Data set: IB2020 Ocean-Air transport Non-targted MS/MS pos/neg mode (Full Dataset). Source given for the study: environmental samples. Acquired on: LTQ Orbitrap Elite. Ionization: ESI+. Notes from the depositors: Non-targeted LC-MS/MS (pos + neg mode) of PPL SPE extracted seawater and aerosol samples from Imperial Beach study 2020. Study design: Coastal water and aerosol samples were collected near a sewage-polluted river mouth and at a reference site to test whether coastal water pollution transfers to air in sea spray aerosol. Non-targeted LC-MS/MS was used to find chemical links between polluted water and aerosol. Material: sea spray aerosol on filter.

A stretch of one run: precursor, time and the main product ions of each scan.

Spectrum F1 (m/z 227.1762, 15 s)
227.1745 <1000>
100.1114 <578>
209.1640 <414>
199.0745 <22>

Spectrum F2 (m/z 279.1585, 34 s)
279.1551 <1000>
142.9668 <100>
113.9957 <36>
57.8982 <32>

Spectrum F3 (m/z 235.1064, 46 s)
235.1053 <1000>
151.0383 <510>
111.0529 <193>
131.9736 <82>
113.9629 <43>
217.1202 <40>
217.1562 <38>
175.1105 <32>
189.0903 <28>
175.0744 <24>
189.1271 <21>
159.1153 <19>
217.0850 <19>
189.1638 <19>
147.0795 <18>
147.1157 <17>
193.1213 <17>
211.9312 <16>
193.0481 <16>
135.1161 <16>

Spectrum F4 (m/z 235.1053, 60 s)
235.1062 <1000>
151.0385 <431>
111.0531 <137>
207.0528 <111>
217.1204 <35>
217.1568 <25>
225.0648 <19>
175.1118 <19>
175.0746 <17>
163.0273 <17>
199.1480 <15>
159.1170 <14>
207.1018 <13>
217.0125 <13>

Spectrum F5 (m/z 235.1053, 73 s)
235.1059 <1000>
151.0383 <412>
111.0529 <146>
217.1570 <30>
217.1216 <19>
175.0742 <18>
217.0853 <17>
189.0908 <17>
217.0131 <17>
175.1103 <15>
133.1004 <14>
151.0742 <13>
207.1010 <13>
199.1474 <13>
161.0953 <13>
179.1062 <13>
189.1636 <12>

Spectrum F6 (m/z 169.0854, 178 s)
169.0871 <1000>
109.0643 <521>
151.0748 <255>
141.0905 <249>
123.0799 <213>
127.0748 <122>
81.0694 <117>
99.0799 <115>
141.0542 <75>
95.0850 <57>
105.0694 <54>
111.0435 <40>
99.0435 <25>
109.0278 <23>
127.0384 <19>
123.0436 <19>
133.0644 <19>
137.0593 <18>
137.0227 <17>
115.0494 <17>
95.0485 <16>
107.0849 <16>
98.0595 <16>

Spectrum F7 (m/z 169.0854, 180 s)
169.0870 <1000>
109.0643 <404>
141.0906 <390>
151.0749 <255>
123.0800 <250>
127.0749 <105>
81.0695 <104>
95.0850 <91>
99.0799 <84>
111.0436 <55>
141.0543 <53>
99.0435 <29>
95.0486 <29>
105.0693 <25>
123.0434 <23>
109.0280 <21>
133.0641 <21>
127.0388 <19>
137.0593 <18>
137.0231 <18>
107.0851 <17>
151.0388 <17>
125.0592 <14>

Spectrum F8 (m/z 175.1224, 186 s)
175.1222 <1000>
147.0798 <24>
147.0437 <16>
119.0850 <6>

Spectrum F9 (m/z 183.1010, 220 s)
183.1027 <1000>
141.0905 <349>
165.0904 <309>
123.0799 <164>
137.0956 <126>
155.1061 <109>
99.0435 <90>
123.0435 <53>
95.0849 <38>
109.0642 <35>
119.0851 <30>
137.0592 <29>
151.0750 <28>
165.0547 <24>
113.0593 <24>
147.0798 <21>
151.0384 <20>
141.0542 <17>
95.0486 <17>
155.0698 <16>
109.1005 <16>
127.0742 <13>

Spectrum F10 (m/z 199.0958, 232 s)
199.0973 <1000>
139.0748 <780>
167.0696 <281>
111.0799 <250>
153.0905 <159>
181.0853 <146>
91.0537 <72>
193.0640 <65>
163.0751 <55>
121.0643 <52>
135.0801 <50>
92.0570 <50>
97.0643 <48>
187.0540 <46>
125.0591 <45>
171.0795 <38>
135.1161 <37>
139.0389 <30>
93.0693 <29>
171.0439 <28>
107.0484 <25>
125.0955 <25>

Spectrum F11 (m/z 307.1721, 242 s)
185.1358 <1000>
307.1722 <856>
186.1391 <59>

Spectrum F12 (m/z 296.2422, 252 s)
278.1347 <1000>
236.0907 <898>
264.0846 <851>
278.1710 <840>
278.1046 <771>
234.1538 <577>
278.2116 <575>
291.0515 <567>
273.0407 <557>
264.1226 <476>
250.1119 <476>
246.1124 <410>
268.0968 <405>
180.1741 <383>
255.0320 <383>
260.1298 <380>
99.0444 <349>
168.1375 <321>
205.1215 <243>
273.2029 <228>
182.8436 <227>
234.1128 <224>
89.0550 <219>
71.0552 <213>
224.0712 <211>
190.0845 <211>
236.0541 <205>
99.9521 <183>
228.7941 <176>
65.8986 <169>

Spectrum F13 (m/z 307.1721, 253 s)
185.1359 <1000>
307.1725 <793>
186.1393 <72>

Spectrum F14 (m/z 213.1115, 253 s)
213.1129 <1000>
135.0800 <826>
153.0906 <730>
181.0854 <552>
195.1010 <318>
167.1061 <237>
125.0956 <217>
153.0544 <192>
185.1645 <167>
163.0749 <154>
177.0905 <123>
139.0747 <117>
140.1430 <115>
185.0952 <110>
107.0849 <105>
86.0961 <103>
185.0582 <86>
181.0493 <84>
149.0956 <84>
111.0433 <83>
111.0803 <79>
125.0593 <79>
168.1380 <71>
167.0697 <66>
195.0663 <65>
93.0694 <60>
121.0640 <57>
72.0804 <55>
109.0640 <55>
99.0436 <51>
171.0797 <50>
85.0278 <48>
157.0651 <46>
155.0705 <46>
157.1013 <43>
95.0480 <42>

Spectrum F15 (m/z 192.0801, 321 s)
192.0804 <1000>
169.0643 <207>
164.0793 <30>
160.0753 <21>
174.0909 <14>
150.0902 <12>
164.1057 <10>
122.0591 <9>
167.0798 <8>

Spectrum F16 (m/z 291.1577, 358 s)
291.1542 <1000>
273.1471 <42>
231.1006 <29>
231.1363 <22>
273.1092 <21>
245.1522 <20>
273.1826 <17>
245.1163 <14>
233.1153 <13>
217.0844 <13>
203.1059 <12>
259.0941 <11>
217.1204 <11>
227.1415 <10>
231.0654 <9>
135.0797 <9>
213.1266 <8>
259.1315 <8>
255.1367 <8>
151.0752 <8>
161.0957 <8>
147.0809 <7>
213.0902 <7>
189.0896 <7>
249.1473 <7>
149.0948 <7>
199.1097 <7>
175.0739 <7>
177.0893 <7>
247.1304 <6>
99.0432 <6>
245.0782 <6>
259.0588 <6>
191.1042 <6>
263.0678 <6>
173.0945 <6>

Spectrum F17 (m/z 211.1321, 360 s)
211.1290 <1000>
151.0748 <413>
151.1112 <405>
193.1217 <394>
137.0592 <327>
179.0698 <274>
137.0956 <245>
179.1060 <235>
147.1163 <209>
127.0748 <197>
193.0859 <195>
165.1269 <184>
109.0644 <153>
133.1008 <132>
119.0849 <123>
113.0592 <117>
175.1112 <115>
183.0804 <115>
165.0904 <114>
123.0801 <105>
153.0907 <97>
99.0436 <92>
183.1158 <75>
161.0951 <75>
107.0849 <72>
105.0692 <70>
97.0641 <69>
95.0848 <68>
83.0487 <63>
121.1006 <63>
81.0694 <53>
139.0749 <53>
169.0865 <52>
93.0694 <51>
109.1008 <51>
155.0699 <49>

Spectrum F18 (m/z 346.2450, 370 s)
346.2489 <1000>
328.1564 <14>
328.2259 <12>
328.1186 <11>
286.0745 <9>
328.1919 <8>
286.1088 <8>
328.2613 <6>
314.1035 <5>
228.7701 <5>
300.1620 <5>

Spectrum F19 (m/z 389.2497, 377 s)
389.2496 <1000>
371.1813 <28>
345.1682 <7>
357.0958 <6>

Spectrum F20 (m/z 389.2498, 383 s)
389.2467 <1000>
371.1809 <13>
345.1645 <12>
357.1292 <7>
371.1421 <7>
221.0774 <7>
343.1855 <6>
345.2009 <6>
329.1352 <6>
163.0729 <6>
179.0684 <6>
151.0739 <6>
327.1903 <5>
219.0986 <5>
353.1909 <5>
135.0794 <5>
203.0684 <5>

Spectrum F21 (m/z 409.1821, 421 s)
409.1780 <1000>
305.1719 <68>
349.1621 <60>
223.0922 <58>
237.1096 <53>
377.1557 <49>
251.1246 <45>
377.1887 <44>
209.0785 <42>
265.1056 <38>
391.2073 <38>
207.0994 <35>
181.0842 <35>
277.1407 <33>
291.1563 <33>
193.0837 <32>
239.0877 <32>
305.1356 <31>
295.1149 <31>
195.0993 <31>
365.1920 <30>
347.2182 <30>
225.0725 <30>
279.1196 <30>
251.0885 <28>
391.1643 <27>
263.1250 <27>
179.0685 <26>
281.0995 <26>
253.1048 <25>
235.1303 <23>
195.0623 <23>
365.1554 <22>
335.1813 <22>
221.1152 <22>
373.1597 <22>

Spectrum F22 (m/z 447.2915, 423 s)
447.2908 <1000>
403.2091 <9>
415.1708 <8>
149.0951 <7>
431.9962 <7>
265.1039 <6>
429.2246 <6>
247.1303 <5>
385.1971 <5>
387.1740 <5>
275.1249 <5>

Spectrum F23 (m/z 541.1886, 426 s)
541.1877 <1000>
335.1202 <159>
509.1613 <103>
317.1093 <70>
247.0680 <35>
510.1664 <13>
336.1249 <10>
203.0776 <7>
193.0821 <5>
318.1111 <5>

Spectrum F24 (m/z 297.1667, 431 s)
297.1678 <1000>
261.1463 <92>
265.1422 <87>
247.1681 <81>
219.1373 <74>
223.1301 <70>
99.0434 <65>
279.0985 <65>
109.1008 <65>
269.1161 <64>
255.0992 <63>
251.1055 <61>
205.1213 <58>
237.1432 <57>
247.1318 <55>
187.1105 <54>
279.1940 <52>
135.1165 <50>
265.1787 <50>
183.0625 <50>
261.1834 <50>
223.0931 <48>
279.1373 <48>
107.0846 <48>
209.1155 <47>
279.1576 <47>
251.1618 <47>
95.0846 <45>
139.0742 <45>
177.0896 <44>
123.0795 <42>
121.1001 <42>
265.0846 <42>
237.0894 <41>
113.0589 <41>
111.0795 <41>

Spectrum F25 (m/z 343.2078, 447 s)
343.2082 <1000>
240.2314 <938>

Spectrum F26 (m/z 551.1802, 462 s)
287.0846 <1000>

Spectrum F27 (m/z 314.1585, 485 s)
296.1664 <1000>
282.1890 <762>
296.1324 <678>
282.1513 <544>
286.1476 <525>
119.0253 <522>

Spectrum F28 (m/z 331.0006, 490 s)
98.9836 <1000>
176.9885 <189>
174.9916 <95>
116.9942 <87>

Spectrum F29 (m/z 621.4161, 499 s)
621.4160 <1000>
435.1970 <5>

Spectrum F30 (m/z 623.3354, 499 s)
435.1993 <1000>
437.2136 <947>
209.0773 <736>
211.0924 <475>
440.2989 <258>
246.7390 <241>
177.9239 <237>
246.9775 <228>
482.5743 <224>
149.9940 <222>
252.2875 <221>
461.1276 <218>
145.1036 <205>
51.9342 <199>

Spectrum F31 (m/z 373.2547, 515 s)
373.2570 <1000>
355.2258 <26>
355.1873 <23>
187.1098 <18>
341.1694 <16>
121.1005 <13>
95.0851 <12>
313.1428 <12>
327.2307 <12>
355.2615 <12>
81.0698 <11>
125.0955 <11>
123.0796 <11>
203.1062 <10>
327.1920 <10>
109.1003 <10>
107.0851 <9>
329.2083 <9>
159.0792 <9>
313.1074 <9>
341.1367 <9>
161.1318 <9>
231.1010 <8>
135.1163 <8>
291.1566 <8>
175.0743 <8>
99.0437 <8>
153.0901 <8>
93.0692 <8>
149.0954 <8>
313.2167 <8>
161.0955 <8>
139.0745 <8>
149.1320 <8>
189.0898 <8>
113.0589 <8>

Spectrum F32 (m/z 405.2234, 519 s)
405.2204 <1000>
345.2015 <36>
345.1640 <33>
387.2083 <29>
361.2350 <29>
229.1403 <28>
301.1758 <25>
121.0998 <24>
387.2478 <22>
373.1951 <22>
193.0824 <20>
95.0846 <20>
302.2211 <19>
109.1000 <18>
359.2178 <17>
221.1140 <17>
111.0791 <17>
205.1211 <17>
191.1044 <16>
109.0637 <16>
189.0882 <16>
113.0584 <16>
209.1142 <15>
149.0956 <15>
99.0431 <15>
139.0737 <15>
237.1076 <15>
249.1084 <15>
81.0692 <15>
219.1366 <15>
291.1546 <15>
219.0985 <15>
133.1000 <15>
163.1109 <14>
289.1776 <14>
189.1250 <14>

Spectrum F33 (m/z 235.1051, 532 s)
235.1052 <1000>
151.0384 <576>
111.0531 <231>
152.0417 <28>

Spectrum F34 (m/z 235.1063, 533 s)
235.1053 <1000>
151.0385 <462>
111.0531 <179>
152.0417 <15>

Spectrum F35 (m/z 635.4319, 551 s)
635.4333 <1000>
617.3655 <16>
95.0854 <12>
109.1006 <12>
115.0383 <11>
175.0745 <9>
555.3442 <9>
406.7669 <8>
374.0930 <8>
233.1140 <8>
263.1262 <8>
121.1010 <8>
463.1051 <8>
83.0493 <8>
441.9003 <8>
92.0929 <8>
143.1178 <8>
103.9920 <8>
217.7478 <8>
142.8217 <8>
288.8362 <8>
209.1343 <8>
588.7727 <8>
169.9171 <8>
477.8522 <7>
120.0098 <7>
528.3586 <7>
541.5343 <7>
489.7179 <7>
103.1022 <7>
51.9942 <6>

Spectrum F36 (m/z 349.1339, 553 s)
331.2251 <1000>
331.2622 <965>
109.1007 <736>
317.2094 <625>
289.2140 <564>
121.1001 <558>
95.0849 <525>
271.2057 <499>
149.0955 <465>
313.2149 <455>
133.1005 <453>
303.2305 <434>
317.1724 <420>
135.1160 <409>
163.1110 <401>
123.1161 <387>
147.0796 <383>
217.1577 <368>
203.1414 <366>
137.0951 <338>
137.0587 <322>
109.0640 <320>
125.0950 <318>
123.0799 <318>
303.1950 <312>
313.2530 <309>
221.1518 <308>
149.1318 <307>
107.0850 <304>
247.1693 <302>
233.1523 <301>
163.1473 <296>
135.0799 <286>
313.1784 <282>
151.1112 <279>
217.1212 <278>

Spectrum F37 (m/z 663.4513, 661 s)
663.4430 <1000>
543.3799 <213>

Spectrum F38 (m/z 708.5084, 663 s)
551.3228 <1000>
495.2595 <748>
484.1860 <532>
249.2709 <392>
404.7885 <388>
506.2478 <358>
89.0096 <353>
587.4076 <353>
208.0700 <349>
606.8439 <345>
125.8775 <342>
594.0723 <333>
373.1770 <330>

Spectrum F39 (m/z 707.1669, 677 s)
707.1657 <1000>
403.6539 <23>
145.1131 <23>
140.8630 <23>
303.1580 <22>
70.0092 <21>
236.7804 <21>
185.8183 <21>
239.9661 <20>
106.0962 <20>
149.9041 <19>

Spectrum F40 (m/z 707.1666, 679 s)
707.1641 <1000>
282.0619 <357>
314.0682 <353>
51.9348 <338>
65.9487 <332>
62.9975 <328>
288.0556 <326>
53.0788 <315>
406.2747 <313>
250.8104 <311>
66.0249 <288>
